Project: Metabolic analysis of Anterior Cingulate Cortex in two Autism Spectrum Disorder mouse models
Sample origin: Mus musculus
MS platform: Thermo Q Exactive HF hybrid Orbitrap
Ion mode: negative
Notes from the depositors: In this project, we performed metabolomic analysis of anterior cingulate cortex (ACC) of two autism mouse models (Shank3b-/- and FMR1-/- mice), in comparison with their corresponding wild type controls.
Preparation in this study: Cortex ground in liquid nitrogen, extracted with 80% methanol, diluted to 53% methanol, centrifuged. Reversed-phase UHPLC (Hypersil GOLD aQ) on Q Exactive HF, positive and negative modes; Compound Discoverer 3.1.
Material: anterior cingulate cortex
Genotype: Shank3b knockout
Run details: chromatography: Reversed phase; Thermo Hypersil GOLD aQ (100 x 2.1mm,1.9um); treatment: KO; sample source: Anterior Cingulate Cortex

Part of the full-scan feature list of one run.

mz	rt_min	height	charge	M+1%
101.0612	0.11	4.9e5	-	-
117.9293	0.11	6.5e5	-	-
132.9242	0.11	3.8e5	-	-
178.8891	0.11	2.1e5	-	-
114.9347	0.11	2.0e5	-	-
131.0146	0.11	1.5e5	-	-
127.0020	0.11	1.5e5	-	-
149.0100	0.34	2.0e5	-	-
162.8940	0.35	2.6e5	-	-
116.9290	0.35	2.3e5	-	-
159.8944	0.35	1.9e5	-	-
156.8954	0.35	1.6e5	-	-
162.8942	0.43	1.1e6	-	-
160.8934	0.43	7.1e5	-	-
156.8955	0.43	6.0e5	-	-
164.8961	0.43	4.0e5	-	-
141.0176	0.43	4.0e5	-	-
161.8947	0.43	3.8e5	-	-
158.8938	0.43	3.5e5	-	-
132.9241	0.43	1.7e5	-	-
117.9292	0.43	1.4e5	-	-
297.0478	0.45	3.3e5	-	-
583.9722	0.45	2.5e5	-	-
371.0665	0.45	2.4e5	1	28
165.0413	0.45	2.2e5	-	-
402.0851	0.45	2.1e5	1	31
239.0601	0.47	1.0e6	-	-
313.0792	0.47	2.2e5	-	-
240.0594	0.47	1.2e5	-	-
163.0620	0.48	1.4e5	1	6
224.0278	0.49	2.5e5	-	-
225.0258	0.49	2.0e5	-	-
161.8947	0.52	1.2e6	-	-
206.9069	0.52	3.0e5	-	-
218.0320	0.52	1.2e6	-	-
117.9292	0.52	1.1e6	-	-
158.8938	0.52	1.1e6	-	-
219.0284	0.52	9.4e5	-	-
118.9248	0.52	8.5e5	-	-
204.9048	0.52	8.1e5	-	-
